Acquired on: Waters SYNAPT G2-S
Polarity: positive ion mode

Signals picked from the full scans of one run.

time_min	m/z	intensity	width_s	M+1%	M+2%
0.38	246.1245	3.4e2	52	-	-
0.38	123.0556	2.8e2	45	-	-
0.38	239.1478	2.1e2	16	-	-
0.44	225.1478	2.6e2	28	-	-
0.52	726.2197	8.9e2	25	-	-
0.52	786.5924	3.9e2	23	-	-
0.52	405.2255	3.8e2	45	-	-
0.52	652.4116	3.2e2	28	-	-
0.52	176.1286	2.1e2	36	-	-
0.57	324.3251	3.4e2	52	-	-
0.57	317.1360	2.1e2	36	-	-
0.63	358.0124	3.1e2	36	-	-
0.63	489.3157	2.9e2	28	-	-
0.63	328.2118	2.8e2	28	-	-
0.63	374.3419	2.6e2	28	-	-
0.71	349.1790	4.2e2	23	-	-
0.71	504.1076	3.7e2	48	-	-
0.71	323.1991	3.3e2	28	-	-
0.71	430.0873	3.0e2	28	-	-
0.71	103.0756	2.8e2	40	-	-
0.71	611.3516	2.7e2	21	-	-
0.71	788.6086	2.6e2	25	-	-
0.71	393.2085	1.7e2	36	-	-
0.77	285.3363	6.5e2	32	-	-
0.77	210.1862	5.7e2	43	-	-
0.77	230.1493	3.8e2	32	-	-
0.77	796.7206	3.7e2	36	-	-
0.77	362.3662	2.8e2	28	-	-
0.77	149.0824	2.8e2	36	-	-
0.77	485.2988	2.2e2	25	-	-
0.77	162.9002	1.9e2	36	-	-
0.85	728.2225	5.8e2	36	-	-
0.85	250.1918	2.8e2	52	-	-
0.85	768.7089	2.5e2	35	-	-
0.85	122.9801	2.3e2	25	-	-
0.91	359.2402	2.7e2	45	-	-
0.91	632.1128	2.1e2	40	-	-
0.91	355.2863	1.8e2	40	-	-
0.99	125.0712	8.7e2	15	-	-
0.99	238.1802	3.5e2	28	-	-
